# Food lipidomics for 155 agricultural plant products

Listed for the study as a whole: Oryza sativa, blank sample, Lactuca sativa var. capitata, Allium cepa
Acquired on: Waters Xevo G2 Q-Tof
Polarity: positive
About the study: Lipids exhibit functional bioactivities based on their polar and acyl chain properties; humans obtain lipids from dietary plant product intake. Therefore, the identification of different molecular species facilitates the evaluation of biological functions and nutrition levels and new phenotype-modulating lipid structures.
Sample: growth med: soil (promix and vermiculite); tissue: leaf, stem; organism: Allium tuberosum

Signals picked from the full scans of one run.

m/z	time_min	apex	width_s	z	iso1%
782.484	1.84	2.6e2	3	-	-
615.242	1.85	5.5e2	1	-	-
748.436	1.85	5.0e2	2	-	-
702.437	1.85	3.3e2	1	-	-
562.382	1.85	2.8e2	3	-	-
424.364	1.85	5.2e2	4	-	-
1344.085	1.85	2.8e2	3	-	-
759.473	1.85	2.5e2	5	-	-
618.436	1.86	1.3e3	2	1	49
1008.807	1.86	6.7e2	5	-	-
614.236	1.86	5.6e2	1	-	-
181.121	1.86	2.8e2	2	-	-
543.365	1.86	9.4e2	2	-	-
839.518	1.86	7.0e2	2	-	-
584.414	1.86	6.3e2	1	-	-
520.338	1.86	6.1e2	3	1	31
762.397	1.86	3.4e2	4	-	-
1012.802	1.86	3.3e2	3	-	-
690.491	1.86	2.9e2	2	-	-
170.129	1.87	6.6e2	6	-	-
149.023	1.87	6.4e2	2	-	-
585.424	1.87	5.6e2	2	-	-
615.232	1.87	5.0e2	1	-	-
782.500	1.87	3.4e2	2	-	-
852.524	1.87	5.9e2	2	-	-
331.301	1.87	4.4e2	2	-	-
672.447	1.87	3.3e2	1	-	-
754.478	1.87	2.5e2	1	-	-
775.490	1.88	6.3e2	2	-	-
615.411	1.88	4.0e2	2	-	-
838.488	1.88	3.6e2	3	-	-
600.413	1.88	7.5e2	6	-	-
617.419	1.88	4.3e2	2	-	-
171.147	1.88	4.0e2	6	-	-
853.508	1.88	3.3e2	3	-	-
1012.542	1.88	4.3e2	3	2	99
616.427	1.88	4.2e2	2	-	-
950.556	1.88	2.7e2	3	-	-
300.292	1.89	4.1e2	3	-	-
672.420	1.89	3.1e2	5	-	-
391.281	1.89	2.6e2	4	-	-
854.531	1.89	3.8e2	7	-	-
1013.306	1.89	3.3e2	2	-	-
844.486	1.89	2.8e2	4	-	-
774.501	1.90	9.1e2	2	-	-
454.283	1.90	6.5e2	2	-	-
747.420	1.90	4.8e2	2	-	-
331.296	1.90	4.0e2	2	-	-
760.493	1.90	3.5e2	3	-	-
843.508	1.90	3.5e2	3	-	-
838.537	1.90	1.1e3	3	-	-
774.486	1.90	6.7e2	4	-	-
837.517	1.90	6.6e2	2	-	-
1008.558	1.90	3.3e2	4	-	-
874.533	1.90	3.0e2	3	-	-
1013.572	1.90	2.6e2	3	-	-
583.416	1.91	1.4e3	5	-	-
330.299	1.91	1.4e3	2	-	-
841.459	1.91	4.4e2	4	-	-
806.547	1.91	2.6e2	2	-	-
147.929	1.91	8.6e2	3	-	-
616.401	1.91	3.5e2	2	-	-
261.220	1.91	9.4e2	4	1	23
455.290	1.91	3.1e2	3	-	-
454.292	1.92	1.1e3	2	-	-
629.453	1.92	3.7e2	3	-	-
243.211	1.92	3.3e2	3	-	-
854.522	1.92	3.1e2	2	-	-
188.958	1.92	7.8e2	9	-	-
647.436	1.92	6.0e2	2	-	-
841.486	1.92	4.4e2	1	-	-
745.413	1.93	1.2e3	7	-	-
522.350	1.93	7.5e2	4	-	-
582.403	1.93	5.2e2	2	-	-
289.273	1.93	3.4e2	2	-	-
676.443	1.93	2.9e2	4	-	-
318.304	1.93	5.9e2	3	-	-
602.449	1.93	4.9e2	2	-	-
843.473	1.93	4.9e2	2	-	-
874.516	1.93	2.8e2	3	-	-
758.464	1.93	2.6e2	2	-	-
780.448	1.93	2.5e2	3	-	-
761.391	1.93	2.5e2	3	-	-
746.395	1.94	4.0e2	3	-	-
840.548	1.94	3.8e2	3	-	-
335.256	1.94	3.7e2	2	-	-
545.373	1.94	3.2e2	2	-	-
684.270	1.94	2.8e2	3	-	-
600.435	1.94	2.8e2	2	-	-
1005.312	1.94	1.3e3	4	-	-
170.131	1.94	4.5e2	4	-	-
107.072	1.94	3.6e2	6	-	-
984.571	1.94	2.5e2	3	1	97
600.406	1.95	8.4e2	2	-	-
564.367	1.95	6.0e2	1	-	-
146.979	1.95	3.5e2	2	-	-
742.476	1.95	8.7e2	1	-	-
349.253	1.95	3.1e2	3	-	-
319.281	1.95	6.0e2	4	-	-
599.419	1.95	5.6e2	3	-	-
786.506	1.95	5.5e2	2	-	-
617.427	1.95	5.4e2	4	-	-
683.268	1.95	3.8e2	4	-	-
615.410	1.95	3.0e2	2	-	-
646.458	1.96	1.3e3	2	-	-
274.158	1.96	1.0e3	1	-	-
746.411	1.96	6.1e2	2	-	-
318.297	1.96	4.7e2	2	-	-
616.408	1.96	3.1e2	4	-	-
584.413	1.97	5.7e2	2	-	-
840.534	1.97	4.6e2	4	-	-
392.266	1.97	3.4e2	3	-	-
1008.311	1.97	3.2e2	3	-	-
522.340	1.97	3.2e2	4	-	-
1340.402	1.97	3.2e2	2	-	-
523.352	1.97	2.6e2	3	-	-
617.417	1.98	1.1e3	9	-	-
634.405	1.98	7.8e2	2	-	-
275.256	1.98	7.4e2	3	-	-
599.385	1.98	4.9e2	3	-	-
747.433	1.98	4.2e2	3	-	-
616.415	1.98	4.1e2	4	-	-
854.504	1.98	3.2e2	4	-	-
497.351	1.98	2.8e2	3	-	-
573.427	1.99	2.7e2	3	-	-
181.123	2.00	3.5e2	2	-	-
676.447	2.00	2.5e2	2	-	-
629.458	2.00	8.0e2	5	-	-
118.085	2.00	3.3e2	6	-	-
565.401	2.00	3.1e2	2	-	-
702.467	2.00	2.9e2	1	-	-
581.391	2.01	9.4e2	1	-	-
582.400	2.01	6.2e2	3	-	-
741.467	2.01	4.5e2	1	-	-
171.149	2.01	3.6e2	3	-	-
633.389	2.01	3.2e2	4	-	-
687.456	2.01	1.4e3	1	-	-
147.928	2.01	5.6e2	2	-	-
584.430	2.01	3.9e2	3	-	-
786.490	2.01	3.1e2	3	-	-
634.412	2.01	4.7e2	4	-	-
635.423	2.01	4.7e2	4	-	-
300.290	2.01	4.3e2	5	-	-
630.441	2.01	3.0e2	3	-	-
1339.769	2.01	2.5e2	2	-	-
676.464	2.02	3.8e2	2	-	-
167.106	2.02	2.7e2	4	-	-
784.484	2.02	7.9e2	3	-	-
149.936	2.02	7.6e2	1	-	-
621.456	2.02	4.6e2	2	-	-
698.463	2.02	2.7e2	4	-	-
181.120	2.02	2.6e2	3	-	-
581.406	2.03	6.2e2	9	-	-
633.402	2.03	6.0e2	2	-	-
784.504	2.03	5.7e2	2	-	-
690.520	2.03	2.6e2	2	-	-
727.462	2.03	2.5e2	2	-	-
1004.789	2.03	5.4e2	2	-	-
882.530	2.03	5.3e2	2	-	-
1004.032	2.03	4.7e2	2	-	-
648.459	2.03	3.8e2	1	-	-
703.412	2.03	3.1e2	2	-	-
603.428	2.04	3.7e2	8	-	-
1008.291	2.04	2.9e2	2	-	-
784.475	2.04	1.3e3	2	1	28
147.926	2.04	5.3e2	1	-	-
660.425	2.04	4.5e2	2	-	-
585.423	2.04	4.5e2	2	-	-
838.512	2.04	4.1e2	1	-	-
1339.432	2.04	3.7e2	1	-	-
728.480	2.04	2.8e2	2	-	-
889.534	2.04	9.1e2	3	-	-
800.487	2.04	4.4e2	2	-	-
881.544	2.04	3.0e2	2	-	-
882.554	2.04	2.9e2	4	-	-
759.428	2.05	1.4e3	2	1	66
318.298	2.05	5.3e2	3	-	-
894.506	2.05	3.5e2	2	-	-
584.415	2.05	3.2e2	2	-	-
149.932	2.05	6.9e2	2	-	-
787.484	2.05	4.3e2	1	-	-
557.382	2.05	3.7e2	2	-	-
572.425	2.05	3.0e2	5	-	-
856.547	2.06	6.8e2	3	-	-
489.360	2.06	5.1e2	3	-	-
755.475	2.06	1.4e3	3	1	39
788.502	2.06	1.0e3	1	-	-
759.436	2.06	1.0e3	2	-	-
557.390	2.06	7.8e2	2	-	-
324.283	2.06	5.7e2	2	-	-
690.446	2.06	3.4e2	2	-	-
888.533	2.07	1.4e3	4	-	-
744.491	2.07	6.8e2	5	1	38
893.490	2.07	5.3e2	3	-	-
766.425	2.07	3.3e2	3	1	62
674.445	2.07	6.7e2	5	-	-
300.291	2.07	6.1e2	2	-	-
687.430	2.07	5.5e2	3	-	-
854.510	2.07	4.9e2	2	-	-
880.530	2.07	3.4e2	5	-	-
